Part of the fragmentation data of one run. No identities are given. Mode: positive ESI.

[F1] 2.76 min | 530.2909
+, below 10% at m/z 70.063 120.080 156.082 183.150 217.133 230.157 274.152 284.139 286.176 302.148 376.222 383.229.
++, 10-50% at m/z 127.086 155.082.
+++, above 50% of base peak at m/z 229.155.

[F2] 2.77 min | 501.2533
++, 10-50% at m/z 70.062 120.080 136.075 183.150 213.089 217.135 233.128 240.175 245.128 252.134 261.123 269.162 301.188 337.224 365.219 408.190.
+++, above 50% of base peak at m/z 155.080 230.112.

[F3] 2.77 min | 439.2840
+, below 10% at m/z 70.062 85.042 86.094 139.092 178.094 197.121 218.101 233.120 247.152 308.199 323.125 399.205.
++, 10-50% at m/z 183.147 211.142 230.152 326.208 327.207.
+++, above 50% of base peak at m/z 229.155.

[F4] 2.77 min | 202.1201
+, below 10% at m/z 121.046 132.079 158.057 161.075 162.055 172.074 185.077 200.110.
++, 10-50% at m/z 160.069 184.081.
+++, above 50% of base peak at m/z 159.067 202.122.

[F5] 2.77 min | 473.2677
+, below 10% at m/z 106.024 149.076 211.144 286.161 292.155 325.133 430.245.
++, 10-50% at m/z 70.062 183.148 230.155 245.130 247.144 263.134 328.121 362.151 376.222.
+++, above 50% of base peak at m/z 217.132 229.155.

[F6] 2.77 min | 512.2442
+, below 10% at m/z 194.117 211.150 229.163 245.120 338.212 405.205 500.259.
++, 10-50% at m/z 136.074 230.117 233.124 337.219 349.145 359.197 365.210 391.684 502.260 506.261.
+++, above 50% of base peak at m/z 217.132.

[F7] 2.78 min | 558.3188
++, 10-50% at m/z 195.108 199.110 203.103 229.151 231.158 245.144 252.089 264.136 337.161 344.657 361.192 362.191 368.033 371.207 434.167 440.278.
+++, above 50% of base peak at m/z 263.141 360.191.

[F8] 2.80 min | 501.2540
++, 10-50% at m/z 70.064 120.080 136.075 155.081 183.149 184.078 204.138 213.087 217.131 229.098 231.117 233.127 245.131 252.136 261.126 337.222 365.221.
+++, above 50% of base peak at m/z 230.113.

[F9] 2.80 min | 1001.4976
++, 10-50% at m/z 120.079 136.074 155.082 183.150 229.153 233.127 245.130 252.133 261.121 338.225 366.218 408.189 595.330 772.395.
+++, above 50% of base peak at m/z 230.112 337.224 365.215 594.322.

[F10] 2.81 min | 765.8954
+, below 10% at m/z 127.084 156.081 183.151 217.137 230.131 252.138 274.154 302.151 338.226 376.222 484.296 531.302 594.326.
++, 10-50% at m/z 155.081 337.223 365.217 530.297.
+++, above 50% of base peak at m/z 229.155.

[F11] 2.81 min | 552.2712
++, 10-50% at m/z 147.075 183.151 211.142 213.130 230.155 233.130 245.133 252.140 286.182 296.142 297.137 326.212 342.142 349.193 440.192 524.716.
+++, above 50% of base peak at m/z 229.153 439.194.

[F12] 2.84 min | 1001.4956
++, 10-50% at m/z 155.084 211.148 233.132 240.170 245.126 252.138 261.127 338.226 371.219 595.336 741.383 772.399 773.406 1001.506.
+++, above 50% of base peak at m/z 230.114 337.226 365.219 594.327.

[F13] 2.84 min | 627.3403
+, below 10% at m/z 86.091 193.079 240.180 252.136 258.106 268.163 482.303 512.275.
++, 10-50% at m/z 127.084 155.086 217.136 244.124 245.122 384.228 484.291.
+++, above 50% of base peak at m/z 229.155 286.182 383.229.

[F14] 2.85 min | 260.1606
++, 10-50% at m/z 110.065 147.065 148.058 156.075 158.064 159.067 160.074 162.059 172.076 186.090 188.070 198.084 200.916 222.966 234.953 252.950.
+++, above 50% of base peak at m/z 175.062 242.161.

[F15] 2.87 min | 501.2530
++, 10-50% at m/z 70.063 98.061 120.080 155.081 183.146 191.100 209.092 211.136 223.146 245.139 252.132 261.129 301.188 318.151 328.994 366.209 371.207.
+++, above 50% of base peak at m/z 230.114.

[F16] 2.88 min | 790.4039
+, below 10% at m/z 155.081 365.221 408.201 434.659 678.339.
++, 10-50% at m/z 217.132 230.157 233.127 261.123 286.176 287.164 384.231 409.197 505.250 530.300 790.412.
+++, above 50% of base peak at m/z 229.155 383.228.

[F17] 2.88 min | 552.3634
+, below 10% at m/z 86.096 209.083 217.132 230.147 235.109 239.168 255.104.
++, 10-50% at m/z 126.055 185.155 213.099 306.222 326.206 349.157 438.147 439.282.
+++, above 50% of base peak at m/z 183.149 211.143 229.154.

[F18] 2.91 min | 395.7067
++, 10-50% at m/z 70.063 120.073 184.150 218.138 222.024 229.144 245.128 246.133 261.127 262.131 286.190 302.153 337.219 388.197 390.196.
+++, above 50% of base peak at m/z 136.074 217.134 233.128.

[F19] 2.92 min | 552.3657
+, below 10% at m/z 98.058 194.116 201.123 212.151 244.127 287.089 308.188 325.248 388.210 448.198 501.228.
++, 10-50% at m/z 70.060 230.159 324.229 333.146.
+++, above 50% of base peak at m/z 183.150 211.142 229.153.

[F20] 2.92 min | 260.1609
+, below 10% at m/z 130.058 145.056 156.082 162.055 170.097 172.072 176.042 185.077 186.079 187.090 198.099 214.127 242.154.
++, 10-50% at m/z 147.068 159.070 175.061 258.151.
+++, above 50% of base peak at m/z 260.165.

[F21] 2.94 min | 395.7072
++, 10-50% at m/z 86.097 120.079 155.079 163.984 183.148 218.138 229.153 233.129 257.135 261.123 286.175 302.151 318.146 364.191.
+++, above 50% of base peak at m/z 70.062 136.074 217.133 245.131.

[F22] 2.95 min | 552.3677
+, below 10% at m/z 70.062 86.096 126.051 184.151 212.145 230.158 244.131 255.161 324.231 325.228 342.238 439.292 552.366.
++, 10-50% at m/z 183.148 211.143.
+++, above 50% of base peak at m/z 229.154.

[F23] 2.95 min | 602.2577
+, below 10% at m/z 141.099 213.121 313.143.
++, 10-50% at m/z 70.062 167.090 209.092 218.133 229.148 244.096 257.099 263.141 273.136 341.141 360.197 385.239.
+++, above 50% of base peak at m/z 217.135 245.129 340.131.

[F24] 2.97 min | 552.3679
+, below 10% at m/z 70.062 126.054 184.153 212.147 244.137 306.217 342.240 421.280 439.291 552.376.
++, 10-50% at m/z 183.149 230.161 324.227.
+++, above 50% of base peak at m/z 211.145 229.155.

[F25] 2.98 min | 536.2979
+, below 10% at m/z 174.969 183.114 185.164 219.080 275.099 305.085 307.707 327.219 337.231 395.136.
++, 10-50% at m/z 170.063 215.122 235.119 264.110 271.065 412.128.
+++, above 50% of base peak at m/z 229.156 326.207.

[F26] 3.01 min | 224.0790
+, below 10% at m/z 129.049 152.052 153.044 163.055 170.055 171.053 181.074 182.080 208.060 224.081.
++, 10-50% at m/z 180.060 197.072 207.056.
+++, above 50% of base peak at m/z 179.060.

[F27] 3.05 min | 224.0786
+, below 10% at m/z 113.021 152.050 153.054 168.074 170.061 171.054 181.078 196.088 197.072 224.080.
++, 10-50% at m/z 180.064 208.058.
+++, above 50% of base peak at m/z 179.061 207.054.

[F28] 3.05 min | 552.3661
+, below 10% at m/z 120.080 213.149 245.121 248.087 251.165 279.131 306.226 331.207 342.242 439.290 504.832 528.219.
++, 10-50% at m/z 70.061 183.148 230.156 324.230.
+++, above 50% of base peak at m/z 211.144 229.156.

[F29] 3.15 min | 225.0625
+, below 10% at m/z 120.045 130.038 138.057 146.056 152.049 153.044 159.059 170.059 171.059 172.056 181.074 195.112 208.059.
++, 10-50% at m/z 178.029 180.062 197.071 207.053.
+++, above 50% of base peak at m/z 179.061.

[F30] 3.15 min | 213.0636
+, below 10% at m/z 134.064 137.003 138.129 156.065 157.078 172.081 173.086 183.080 186.060 194.019 197.076.
++, 10-50% at m/z 154.074 158.059 159.065 168.045 184.079 213.066.
+++, above 50% of base peak at m/z 185.072.

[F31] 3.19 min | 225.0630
+, below 10% at m/z 116.971 120.045 121.046 130.036 150.027 152.047 153.046 170.060 171.054 178.032 181.072 197.073 208.055 223.154.
++, 10-50% at m/z 180.060 207.055 225.062.
+++, above 50% of base peak at m/z 179.060.

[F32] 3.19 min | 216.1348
+, below 10% at m/z 120.990 130.062 143.075 144.037 156.043 158.056 173.078 184.073.
++, 10-50% at m/z 160.076 172.075.
+++, above 50% of base peak at m/z 159.067 216.138.

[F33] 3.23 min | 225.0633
+, below 10% at m/z 152.046 153.044 170.058 171.055 181.063 189.044 191.991 197.071 208.060.
++, 10-50% at m/z 180.066 207.055.
+++, above 50% of base peak at m/z 179.061.

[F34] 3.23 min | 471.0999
+, below 10% at m/z 167.043 192.168 212.092 217.132 219.175 239.025 246.073 261.063 300.063 306.256 307.137.
++, 10-50% at m/z 146.064 206.025 225.093 248.055 337.184 396.175.
+++, above 50% of base peak at m/z 247.051.

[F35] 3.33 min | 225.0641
+, below 10% at m/z 130.040 153.047 159.067 170.059 171.055 181.070 184.074 208.059 212.061.
++, 10-50% at m/z 152.048 180.063 197.069 207.053 225.066.
+++, above 50% of base peak at m/z 179.060.

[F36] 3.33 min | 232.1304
+, below 10% at m/z 161.048 188.098 214.127 215.117 218.044.
++, 10-50% at m/z 130.065 144.043 158.062 160.071 162.054 163.059 172.076 173.083 175.062 186.089 187.092.
+++, above 50% of base peak at m/z 159.066 232.132.

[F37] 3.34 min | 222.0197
+, below 10% at m/z 128.045 130.036 147.098 152.048 152.953 167.067 170.063 171.062 175.104 176.015 178.018 180.056 181.075 194.099 220.158.
++, 10-50% at m/z 197.074 207.055.
+++, above 50% of base peak at m/z 179.059.

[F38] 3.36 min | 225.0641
+, below 10% at m/z 153.044 170.062 171.053 181.071 197.071 208.059.
++, 10-50% at m/z 152.049 180.064 207.056 225.066.
+++, above 50% of base peak at m/z 179.061.

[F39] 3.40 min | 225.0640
+, below 10% at m/z 152.050 153.046 170.060 171.055 197.071 208.058.
++, 10-50% at m/z 180.063 207.057 225.066.
+++, above 50% of base peak at m/z 179.061.

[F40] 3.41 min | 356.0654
++, 10-50% at m/z 165.088 179.059 180.065 181.067 199.257 208.058 219.026 225.068 226.070 245.164 253.044 255.044 274.058 282.089 317.051.
+++, above 50% of base peak at m/z 207.055 237.026 273.056.

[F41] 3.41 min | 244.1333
+, below 10% at m/z 130.997 132.050 161.083 186.076 212.111.
++, 10-50% at m/z 130.058 146.056 158.058 160.071 162.064 172.075 175.054 184.075 185.078 189.079 216.100 242.158.
+++, above 50% of base peak at m/z 159.069.

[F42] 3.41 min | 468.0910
+, below 10% at m/z 219.014 225.070 237.035 245.164 248.052 265.052 274.073 319.241 320.267 337.255 338.250 412.284.
++, 10-50% at m/z 207.057 244.164 253.046 262.051 273.052.
+++, above 50% of base peak at m/z 247.048.

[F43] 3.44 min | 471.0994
+, below 10% at m/z 82.065 157.095 163.063 180.116 184.072 247.141 251.128 260.158 262.070 262.208 265.116 266.092 276.147 284.169 318.114.
++, 10-50% at m/z 244.170 248.050.
+++, above 50% of base peak at m/z 247.048.

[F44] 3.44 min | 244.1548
++, 10-50% at m/z 120.038 129.071 145.048 146.058 158.064 171.071 172.075 175.062 184.076 185.082 186.052 196.077 197.085 198.091 202.086 212.108 242.153.
+++, above 50% of base peak at m/z 159.067.

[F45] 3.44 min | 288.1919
++, 10-50% at m/z 158.096 160.994 168.910 172.077 174.062 177.062 184.074 185.086 197.094 199.093 212.108 213.102 216.072 271.191 288.195.
+++, above 50% of base peak at m/z 159.067 270.187 286.179.

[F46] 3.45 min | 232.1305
+, below 10% at m/z 120.045 130.065 132.042 148.066 160.065 176.066 186.063 188.965 189.079 191.947.
++, 10-50% at m/z 146.058 147.070 159.063 174.051 188.070 230.148.
+++, above 50% of base peak at m/z 175.062 232.133.

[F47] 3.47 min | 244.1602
+, below 10% at m/z 69.072 70.061 93.052 103.052 155.081 157.087 182.097 185.072 200.067 242.146.
++, 10-50% at m/z 145.051 160.071 172.076 175.064 184.077 186.091 198.089.
+++, above 50% of base peak at m/z 159.068.

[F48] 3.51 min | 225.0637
+, below 10% at m/z 86.091 116.964 120.045 131.984 134.937 137.093 152.051 153.044 154.043 171.054 178.963 184.982 208.056 225.063.
++, 10-50% at m/z 170.063 180.064.
+++, above 50% of base peak at m/z 179.060 207.054.

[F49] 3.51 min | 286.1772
+, below 10% at m/z 146.064 157.032 169.084 178.018 186.085 200.103 210.089.
++, 10-50% at m/z 158.076 159.070 160.073 172.073 176.071 185.077 188.076 198.094 212.108 268.176.
+++, above 50% of base peak at m/z 270.180.

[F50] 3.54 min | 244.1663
+, below 10% at m/z 71.057 145.047 147.005 158.059 160.073 168.082 173.082 174.054 175.057 176.075 184.072 185.080 186.082 187.094 242.155.
++, 10-50% at m/z 172.074.
+++, above 50% of base peak at m/z 159.067 244.168.

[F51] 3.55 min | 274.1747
++, 10-50% at m/z 80.874 132.050 144.090 150.066 154.051 158.056 172.072 173.010 176.072 184.055 188.073 194.037 202.088 207.887 230.122 250.967 272.193.
+++, above 50% of base peak at m/z 175.062.

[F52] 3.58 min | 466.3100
++, 10-50% at m/z 147.114 158.079 161.135 171.114 183.116 209.131 213.162 223.146 225.155 227.145 237.166 244.167 255.175 338.259 413.292.
+++, above 50% of base peak at m/z 319.239 337.251 412.285.

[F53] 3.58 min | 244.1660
+, below 10% at m/z 130.065 131.063 147.067 158.057 160.072 162.055 168.071 175.058 176.067 185.086 186.091 188.069 198.089 242.153.
++, 10-50% at m/z 172.076 173.083 184.075.
+++, above 50% of base peak at m/z 159.067.

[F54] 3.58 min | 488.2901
+, below 10% at m/z 158.088 184.124 195.112 244.168 245.134 260.168 261.166 267.050 280.144 291.012 328.255 351.149 412.270 420.190 486.278.
++, 10-50% at m/z 309.149 413.243.
+++, above 50% of base peak at m/z 488.295.

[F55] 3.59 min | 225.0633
+, below 10% at m/z 78.982 130.043 139.047 140.056 150.034 152.051 170.059 208.052 209.120 212.061 212.963 225.060.
++, 10-50% at m/z 180.067 181.077 197.067 206.025 207.052.
+++, above 50% of base peak at m/z 179.060.

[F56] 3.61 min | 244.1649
+, below 10% at m/z 118.061 120.045 146.059 147.062 158.059 160.075 173.079 174.051 175.060 176.076 184.075 185.080 186.064 214.090 242.151.
++, 10-50% at m/z 172.075.
+++, above 50% of base peak at m/z 159.067 244.169.

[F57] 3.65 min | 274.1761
+, below 10% at m/z 162.047 163.063 172.073 186.052 227.971.
++, 10-50% at m/z 147.067 159.065 168.008 176.067 178.043 190.070 212.095 214.090 226.117 231.139 249.968 272.206.
+++, above 50% of base peak at m/z 175.062.

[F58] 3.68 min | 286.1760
+, below 10% at m/z 146.064 188.064.
++, 10-50% at m/z 162.056 172.074 173.094 174.052 183.076 184.073 185.083 198.095 216.119 226.118 240.140 268.176 284.167.
+++, above 50% of base peak at m/z 159.067 160.075 270.181.

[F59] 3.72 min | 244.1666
+, below 10% at m/z 117.054 145.056 158.058 160.071 173.074 174.054 175.061 184.077 185.083 186.062 191.991 200.943 203.054 214.119 242.154.
++, 10-50% at m/z 159.067 172.076.
+++, above 50% of base peak at m/z 244.170.

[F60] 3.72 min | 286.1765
+, below 10% at m/z 188.072 226.137.
++, 10-50% at m/z 158.067 160.076 162.053 171.071 172.079 176.070 184.077 185.088 186.064 187.086 198.093 199.092 240.140.
+++, above 50% of base peak at m/z 159.067 270.188 286.180.

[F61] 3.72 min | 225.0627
+, below 10% at m/z 73.048 84.954 95.086 121.004 179.998 191.021 198.080 209.019 212.022 220.053.
++, 10-50% at m/z 131.969 152.049 175.028 183.071 207.054 208.060.
+++, above 50% of base peak at m/z 179.061 180.066.

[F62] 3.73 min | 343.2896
+, below 10% at m/z 183.079 183.170 193.079 196.075 210.126 225.093 312.022.
++, 10-50% at m/z 136.035 143.052 181.015 212.062 224.023 241.239.
+++, above 50% of base peak at m/z 240.231.

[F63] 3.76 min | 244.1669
+, below 10% at m/z 130.067 146.060 147.067 158.056 160.071 160.873 169.084 173.080 175.063 184.076 185.080 186.060 198.088 215.093 242.153.
++, 10-50% at m/z 159.068 172.074.
+++, above 50% of base peak at m/z 244.171.

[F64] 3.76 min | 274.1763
+, below 10% at m/z 84.960 95.054 130.058 144.090 158.057 169.092 176.065 196.066 198.106.
++, 10-50% at m/z 159.065 175.065 186.093 188.076 189.079 202.084 212.108 272.193.
+++, above 50% of base peak at m/z 274.180.

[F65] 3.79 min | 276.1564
+, below 10% at m/z 123.024 133.041 147.067 158.064 159.063 176.063 200.094 203.090 273.210.
++, 10-50% at m/z 146.060 160.078 172.073 175.064 178.052 188.074 202.082 258.148.
+++, above 50% of base peak at m/z 274.180.

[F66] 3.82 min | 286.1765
++, 10-50% at m/z 146.064 156.079 158.060 160.073 161.051 162.048 172.075 174.056 175.059 180.079 184.074 185.123 212.107 257.170 270.190 284.192.
+++, above 50% of base peak at m/z 159.069 198.091.

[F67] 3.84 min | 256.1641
++, 10-50% at m/z 134.109 146.061 147.069 159.070 162.047 173.077 182.098 184.078 185.080 193.150 195.137 196.077 197.094 211.079.
+++, above 50% of base peak at m/z 175.062 186.058 198.093 256.165.

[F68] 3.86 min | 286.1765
+, below 10% at m/z 160.071 183.065 185.090 211.098 227.193 270.185.
++, 10-50% at m/z 158.060 159.066 162.053 172.086 175.068 176.069 184.077 188.070 198.093 199.092 212.107.
+++, above 50% of base peak at m/z 286.181.

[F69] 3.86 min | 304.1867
+, below 10% at m/z 130.058 132.043 156.091 196.084 197.076 268.145 302.183.
++, 10-50% at m/z 159.069 175.062 176.073 183.080 184.074 198.093 202.083 240.138 252.282 287.183.
+++, above 50% of base peak at m/z 286.179.

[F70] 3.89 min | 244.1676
+, below 10% at m/z 130.064 131.073 146.056 158.060 160.073 173.079 175.061 184.072 186.061 192.009 201.075 242.156.
++, 10-50% at m/z 172.075.
+++, above 50% of base peak at m/z 159.068 244.170.

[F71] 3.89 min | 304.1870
+, below 10% at m/z 158.062 162.052 172.074 174.051 175.064 176.070 183.067 185.081 198.093 212.110 226.124 288.186.
++, 10-50% at m/z 159.067 160.073 184.075 287.184.
+++, above 50% of base peak at m/z 286.182.

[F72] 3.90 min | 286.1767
+, below 10% at m/z 154.071 156.075 158.059 175.061 186.061 200.074 270.184.
++, 10-50% at m/z 159.066 162.056 172.074 173.078 184.074 185.078 188.071 198.090 199.096 226.121.
+++, above 50% of base peak at m/z 286.180.

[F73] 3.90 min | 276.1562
+, below 10% at m/z 130.065 160.046 160.977 163.060 170.022 176.070 188.073 246.974.
++, 10-50% at m/z 146.056 147.069 159.067 174.052 189.079 202.084 258.139.
+++, above 50% of base peak at m/z 175.061 274.177 276.158.

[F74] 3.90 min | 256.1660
++, 10-50% at m/z 146.060 147.070 158.046 161.043 162.055 172.073 173.086 174.053 184.077 187.060 188.064 189.091 198.092 200.072 233.042.
+++, above 50% of base peak at m/z 159.071 175.061 186.057.

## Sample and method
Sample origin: Pseudomonas aeruginosa
Mass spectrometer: microTOF LC
Run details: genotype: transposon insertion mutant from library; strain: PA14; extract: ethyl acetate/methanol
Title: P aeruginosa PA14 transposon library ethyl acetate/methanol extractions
